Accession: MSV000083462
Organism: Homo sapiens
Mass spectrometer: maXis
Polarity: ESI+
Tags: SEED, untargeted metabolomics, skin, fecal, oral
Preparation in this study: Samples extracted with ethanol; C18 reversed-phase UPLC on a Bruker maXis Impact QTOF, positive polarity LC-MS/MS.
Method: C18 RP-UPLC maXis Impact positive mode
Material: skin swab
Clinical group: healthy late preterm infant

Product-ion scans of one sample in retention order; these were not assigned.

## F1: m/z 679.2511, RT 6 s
367.144=2 / 366.141=21 / 365.136=100 / 338.106=11 / 337.104=57

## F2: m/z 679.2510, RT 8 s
622.023=3 / 367.141=3 / 366.140=21 / 365.135=100 / 338.110=10 / 337.105=55

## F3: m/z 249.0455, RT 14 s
203.039=10 / 185.030=15 / 177.024=19 / 173.030=51 / 171.015=17 / 165.024=13 / 161.029=47 / 159.013=11 / 155.018=36 / 149.027=22 / 148.014=13 / 147.013=100 / 145.020=8 / 143.019=32 / 137.029=15 / 132.019=9 / 131.019=51 / 130.003=10 / 129.003=45 / 119.019=71 / 113.009=15 / 101.008=27

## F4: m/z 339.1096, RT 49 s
337.104=100 / 215.060=5 / 215.020=6 / 163.075=25 / 157.086=9 / 105.035=22

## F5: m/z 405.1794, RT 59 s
263.078=25 / 246.072=4 / 245.069=65 / 235.084=28 / 227.058=10 / 218.082=9 / 217.075=100 / 200.068=4 / 199.065=47 / 181.050=6 / 149.057=5

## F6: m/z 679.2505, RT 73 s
366.139=19 / 365.136=100 / 338.110=9 / 337.102=50

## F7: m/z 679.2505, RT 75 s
367.143=4 / 366.139=24 / 365.135=100 / 338.104=9 / 337.104=60

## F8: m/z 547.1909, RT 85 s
339.110=2 / 338.106=20 / 337.104=100 / 334.094=3 / 233.077=16

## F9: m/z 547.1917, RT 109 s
338.109=19 / 337.104=100 / 233.077=13

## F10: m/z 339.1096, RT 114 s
337.104=100 / 215.023=5 / 197.010=5 / 163.075=25 / 105.034=16

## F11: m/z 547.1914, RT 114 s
339.110=2 / 338.108=19 / 337.104=100 / 233.077=17

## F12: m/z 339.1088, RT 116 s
337.103=100 / 197.008=5 / 163.074=16 / 105.032=25

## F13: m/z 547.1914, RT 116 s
338.107=25 / 337.103=100 / 233.077=15

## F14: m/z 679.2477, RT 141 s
367.141=3 / 366.137=24 / 365.134=100 / 338.105=10 / 337.103=54

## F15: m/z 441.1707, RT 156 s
441.170=100 / 259.074=3 / 252.129=3 / 251.126=5 / 233.076=19 / 219.049=3 / 204.075=4 / 203.049=3 / 105.035=4

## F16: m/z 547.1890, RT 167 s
339.113=2 / 338.106=20 / 337.102=100 / 283.149=2 / 234.081=2 / 233.077=12

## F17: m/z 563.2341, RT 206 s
563.235=9 / 337.103=6 / 321.112=4 / 320.106=15 / 319.104=100 / 317.065=3 / 302.098=4 / 301.094=41 / 299.092=4 / 267.155=7 / 263.079=20 / 247.092=10 / 245.069=14 / 227.056=5

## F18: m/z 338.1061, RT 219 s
338.108=100 / 336.186=21 / 318.204=16 / 215.019=15 / 197.010=13 / 170.058=41 / 169.047=17 / 123.078=13 / 105.032=13

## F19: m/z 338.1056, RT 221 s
286.066=20 / 285.063=52 / 268.057=20 / 267.052=51 / 249.043=7 / 232.066=8 / 231.072=26 / 230.068=68 / 225.061=12 / 216.025=18 / 215.021=77 / 207.051=13 / 198.016=14 / 197.011=41 / 181.036=11 / 179.001=29 / 163.026=20 / 160.990=9 / 150.062=7 / 149.059=24 / 106.037=16 / 105.033=100

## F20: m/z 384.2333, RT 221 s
371.076=24 / 286.070=7 / 285.064=64 / 283.089=7 / 282.081=100 / 281.122=6 / 268.056=10 / 267.054=39 / 249.041=7 / 230.070=15 / 215.021=47 / 197.011=37 / 181.040=7 / 179.001=21 / 176.075=9 / 163.028=8 / 160.989=6 / 153.088=5 / 151.071=5 / 150.064=8 / 149.058=60 / 105.033=65

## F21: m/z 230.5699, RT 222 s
217.023=2 / 216.024=9 / 215.021=100 / 202.014=2 / 198.014=8 / 197.011=75 / 181.037=3 / 180.003=5 / 179.000=43 / 163.027=7 / 160.990=20 / 150.063=7 / 149.058=53 / 145.016=4 / 137.011=2 / 119.000=4 / 117.000=3 / 106.037=9 / 105.034=99 / 95.049=11 / 77.039=6 / 56.968=4

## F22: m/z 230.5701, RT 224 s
216.024=8 / 215.020=90 / 201.003=3 / 198.014=6 / 197.011=70 / 181.036=3 / 180.003=3 / 179.000=39 / 163.027=7 / 160.990=17 / 150.061=6 / 149.058=49 / 145.016=2 / 137.010=2 / 119.001=3 / 117.000=4 / 106.037=9 / 105.034=100 / 100.990=2 / 95.049=11 / 77.039=6 / 56.969=3

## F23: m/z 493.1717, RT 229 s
319.105=30 / 303.078=8 / 303.027=52 / 302.099=18 / 301.094=100 / 285.063=93 / 285.025=10 / 283.150=18 / 283.084=20 / 281.171=11 / 281.134=12 / 267.051=58 / 263.079=19 / 257.101=8 / 249.042=10 / 245.067=11 / 233.076=14 / 215.021=42 / 197.010=20 / 179.000=8 / 160.992=10 / 151.040=8

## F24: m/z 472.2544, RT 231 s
472.253=100 / 469.748=16 / 469.241=21 / 295.051=6 / 285.065=17 / 284.138=5 / 275.080=5 / 267.049=11 / 265.141=21 / 263.124=11 / 263.088=20 / 262.119=9 / 261.109=45 / 249.144=9 / 233.076=44 / 215.018=8 / 209.069=5 / 197.014=7 / 177.109=6 / 149.058=8 / 133.087=12 / 89.059=9

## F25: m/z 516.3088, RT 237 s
514.268=7 / 513.770=11 / 513.271=16 / 337.104=5 / 307.147=18 / 307.112=6 / 306.138=12 / 305.134=100 / 285.057=5 / 283.027=5 / 277.101=10 / 267.052=6 / 249.147=8 / 233.076=20 / 177.108=15 / 149.062=5 / 144.076=5 / 133.084=31 / 124.081=8 / 102.068=11 / 89.060=15

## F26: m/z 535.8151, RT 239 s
533.283=16 / 338.110=13 / 337.100=54 / 335.136=13 / 326.122=26 / 325.154=33 / 325.121=100 / 323.177=19 / 323.149=26 / 277.098=52 / 265.099=13 / 234.077=12 / 233.080=13 / 215.022=14 / 177.110=40 / 144.075=17 / 133.085=89 / 124.080=17 / 102.069=13 / 89.060=63

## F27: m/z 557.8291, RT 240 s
555.185=25 / 389.087=12 / 349.203=19 / 349.158=16 / 347.141=20 / 337.104=30 / 311.082=13 / 285.069=17 / 277.093=78 / 261.104=12 / 259.085=54 / 233.075=11 / 188.105=12 / 178.111=11 / 177.113=54 / 166.090=30 / 149.059=24 / 144.076=44 / 134.091=13 / 133.085=100 / 131.069=18 / 89.060=54

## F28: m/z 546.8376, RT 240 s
339.109=3 / 338.106=14 / 337.103=100 / 233.077=13 / 133.086=4

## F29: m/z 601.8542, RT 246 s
599.539=17 / 409.059=17 / 408.055=23 / 407.056=100 / 391.208=14 / 389.042=12 / 365.134=45 / 337.106=27 / 291.162=11 / 289.138=12 / 285.063=19 / 267.051=10 / 221.140=16 / 215.028=12 / 188.101=10 / 177.110=28 / 166.090=17 / 144.074=33 / 133.085=60 / 124.081=17 / 102.067=14 / 89.060=21

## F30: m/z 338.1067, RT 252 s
338.103=100 / 336.186=32 / 247.086=17 / 215.023=16 / 197.011=15 / 97.065=18

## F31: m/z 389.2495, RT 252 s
389.248=100 / 387.235=2 / 387.212=1 / 373.188=2 / 285.070=1 / 282.080=2 / 277.085=1 / 276.078=1 / 265.093=1 / 247.083=2 / 235.091=2 / 233.099=1 / 227.122=1 / 217.079=11 / 215.025=1 / 189.110=3 / 155.102=2 / 149.059=1 / 135.081=1 / 125.096=2 / 105.034=3

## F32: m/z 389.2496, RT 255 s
389.250=100 / 387.233=20 / 285.067=5 / 282.079=6 / 235.093=4 / 217.081=5 / 215.021=4 / 197.016=5 / 179.002=4 / 149.060=5 / 123.081=3 / 105.033=7

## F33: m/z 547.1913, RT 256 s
339.110=3 / 338.107=20 / 337.102=100 / 335.182=7 / 234.082=3 / 233.077=15

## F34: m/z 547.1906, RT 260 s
339.109=2 / 338.108=22 / 337.103=100 / 335.181=10 / 233.076=15

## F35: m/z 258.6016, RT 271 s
233.031=3 / 229.036=2 / 216.025=5 / 215.022=51 / 211.027=5 / 198.014=5 / 197.011=38 / 191.057=2 / 180.004=3 / 179.000=22 / 164.077=5 / 163.074=44 / 160.991=9 / 112.991=2 / 106.037=11 / 105.033=100 / 95.049=4

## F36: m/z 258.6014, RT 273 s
233.032=2 / 216.026=4 / 215.022=47 / 211.026=4 / 197.011=28 / 179.000=19 / 164.078=6 / 163.075=43 / 160.990=8 / 133.016=2 / 106.036=9 / 105.033=100 / 95.049=7 / 77.040=2

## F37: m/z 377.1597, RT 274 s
314.097=5 / 313.094=25 / 296.087=3 / 295.084=22 / 267.110=2 / 260.101=3 / 259.103=5 / 258.100=100 / 255.053=2 / 249.101=2 / 229.037=3 / 217.142=3 / 216.023=2 / 215.022=35 / 209.068=6 / 197.083=3 / 197.010=19 / 191.057=6 / 179.001=12 / 160.992=5 / 149.061=3 / 105.033=31

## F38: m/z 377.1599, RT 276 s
313.094=25 / 296.089=4 / 295.084=44 / 277.074=10 / 259.102=5 / 258.100=100 / 255.053=3 / 233.033=3 / 216.024=5 / 215.021=52 / 209.067=12 / 206.087=12 / 198.015=3 / 197.082=21 / 197.011=35 / 191.058=10 / 179.000=22 / 173.048=3 / 160.990=8 / 157.050=3 / 145.068=8 / 105.033=17

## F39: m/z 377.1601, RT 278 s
319.047=4 / 314.098=5 / 313.094=25 / 296.087=8 / 295.084=44 / 277.075=7 / 259.105=4 / 258.100=100 / 255.051=4 / 216.025=5 / 215.021=60 / 209.066=12 / 206.087=11 / 198.014=3 / 197.082=25 / 197.011=37 / 191.058=12 / 179.000=20 / 160.990=6 / 154.074=4 / 145.067=7 / 105.033=21

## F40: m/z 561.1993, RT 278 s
515.194=5 / 417.125=3 / 399.110=3 / 342.092=13 / 341.089=85 / 324.082=15 / 323.140=4 / 323.078=100 / 321.163=4 / 314.097=8 / 313.094=43 / 296.085=6 / 295.083=44 / 277.073=8 / 262.109=5 / 261.109=16 / 255.052=6 / 237.045=4 / 215.022=31 / 197.012=20 / 179.001=10 / 160.989=5

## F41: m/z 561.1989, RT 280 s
559.320=5 / 387.203=5 / 353.231=9 / 342.098=10 / 341.090=59 / 337.105=5 / 324.187=5 / 324.080=12 / 323.187=5 / 323.150=5 / 323.078=100 / 321.163=11 / 314.098=6 / 313.096=45 / 295.085=40 / 277.077=5 / 261.109=26 / 255.053=7 / 215.022=43 / 197.011=25 / 179.000=14 / 160.986=6

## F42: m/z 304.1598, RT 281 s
295.084=14 / 288.115=13 / 287.116=57 / 273.101=9 / 271.119=12 / 269.105=59 / 259.122=9 / 253.109=11 / 251.090=14 / 247.085=14 / 243.085=12 / 231.089=32 / 229.074=8 / 217.073=11 / 215.022=100 / 213.074=8 / 209.067=9 / 197.011=51 / 191.058=11 / 179.000=31 / 160.990=13 / 105.035=29

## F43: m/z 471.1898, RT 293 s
471.188=44 / 469.245=3 / 320.115=3 / 319.103=15 / 302.103=6 / 301.096=32 / 283.082=6 / 264.084=4 / 263.078=34 / 262.112=19 / 261.108=100 / 259.093=17 / 245.134=5 / 245.067=30 / 233.079=24 / 227.128=8 / 227.057=12 / 209.117=6 / 175.115=3 / 133.102=4 / 121.099=4 / 117.068=3

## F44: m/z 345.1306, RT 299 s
345.132=24 / 293.207=9 / 285.102=6 / 211.132=9 / 194.123=5 / 193.123=5 / 179.072=20 / 164.075=17 / 163.074=100 / 163.040=6 / 150.058=6 / 149.058=24 / 147.114=6 / 135.116=6 / 135.043=18 / 125.095=6 / 123.079=5 / 106.036=11 / 105.069=5 / 105.032=81 / 95.088=6 / 81.035=5

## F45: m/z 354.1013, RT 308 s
354.101=100 / 215.019=31 / 197.014=24 / 105.031=24

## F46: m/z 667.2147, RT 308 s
355.107=3 / 354.101=18 / 353.098=100 / 338.107=9 / 337.103=48

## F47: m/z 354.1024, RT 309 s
354.099=100 / 267.119=54 / 215.016=79 / 149.062=38 / 105.033=43

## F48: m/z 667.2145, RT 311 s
622.024=4 / 355.106=3 / 354.100=17 / 353.225=3 / 353.098=100 / 351.212=3 / 338.108=9 / 337.103=45

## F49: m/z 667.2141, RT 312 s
622.031=4 / 609.258=2 / 355.108=3 / 354.100=18 / 353.195=3 / 353.099=100 / 353.044=3 / 351.212=3 / 339.113=2 / 338.108=19 / 337.104=83 / 335.183=3

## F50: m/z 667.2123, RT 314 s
622.020=3 / 610.247=2 / 609.248=9 / 549.229=5 / 355.102=4 / 354.101=19 / 353.098=100 / 339.106=3 / 338.108=17 / 337.103=78 / 335.185=6 / 227.142=3

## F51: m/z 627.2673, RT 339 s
627.267=37 / 625.363=8 / 625.319=8 / 625.252=6 / 625.031=12 / 624.034=100 / 623.017=10 / 542.017=7 / 479.997=5 / 457.175=13 / 453.177=8 / 439.165=14 / 407.063=16 / 337.103=6 / 283.162=5 / 263.079=7 / 245.071=5 / 233.075=5 / 227.129=15 / 213.113=6 / 149.060=7 / 125.097=6

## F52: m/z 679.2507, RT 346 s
677.440=2 / 437.192=3 / 367.140=4 / 366.139=17 / 365.135=100 / 338.107=11 / 337.104=46

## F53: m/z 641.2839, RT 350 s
641.281=100 / 639.331=14 / 472.188=10 / 471.190=47 / 455.184=9 / 454.182=16 / 453.177=70 / 415.168=7 / 415.096=6 / 365.130=5 / 337.103=14 / 324.139=7 / 301.099=12 / 264.086=8 / 263.075=12 / 245.069=7 / 228.133=7 / 227.128=39 / 227.058=5 / 171.101=6 / 125.080=6 / 125.060=6

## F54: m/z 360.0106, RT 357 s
215.025=6 / 180.074=11 / 179.070=37 / 164.081=16 / 163.075=100 / 133.066=5 / 122.031=5 / 121.030=70 / 106.032=7 / 105.034=76

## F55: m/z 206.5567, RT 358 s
197.012=75 / 184.004=7 / 179.001=68 / 168.995=7 / 160.990=33 / 150.984=34 / 117.002=9 / 105.034=100 / 95.050=14 / 77.040=16

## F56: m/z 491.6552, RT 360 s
476.110=8 / 475.106=29 / 389.090=8 / 372.085=3 / 371.080=13 / 345.065=3 / 336.092=2 / 335.099=12 / 334.096=100 / 285.064=7 / 273.077=3 / 267.054=6 / 215.022=10 / 197.012=7 / 179.001=4 / 150.063=6 / 149.059=54 / 106.037=3 / 105.034=30

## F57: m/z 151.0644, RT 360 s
149.059=19 / 106.038=16 / 105.036=100 / 96.053=3 / 95.050=30 / 78.043=2 / 77.040=21

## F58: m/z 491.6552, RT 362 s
476.110=8 / 475.106=29 / 389.091=8 / 372.084=3 / 371.080=12 / 345.065=3 / 336.093=2 / 335.098=13 / 334.096=100 / 285.064=8 / 273.077=3 / 267.053=6 / 215.022=9 / 197.012=7 / 179.001=4 / 150.063=6 / 149.059=53 / 106.037=2 / 105.034=29

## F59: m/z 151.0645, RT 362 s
149.060=17 / 106.038=15 / 105.036=100 / 96.053=3 / 95.050=31 / 78.043=2 / 77.040=20

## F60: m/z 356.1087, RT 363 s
311.082=6 / 267.054=5 / 215.024=13 / 197.012=9 / 179.002=4 / 163.028=3 / 150.062=4 / 149.059=100 / 119.049=9 / 106.039=2 / 105.034=44

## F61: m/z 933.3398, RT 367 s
669.333=2 / 638.240=3 / 637.235=10 / 622.228=2 / 621.227=11 / 620.228=33 / 619.225=100 / 469.048=9

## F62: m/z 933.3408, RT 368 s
638.240=3 / 637.234=10 / 622.226=2 / 621.226=11 / 620.228=35 / 619.225=100 / 469.047=9

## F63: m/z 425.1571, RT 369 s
425.157=100 / 359.140=5 / 271.072=10 / 180.992=14 / 149.058=20 / 105.032=16
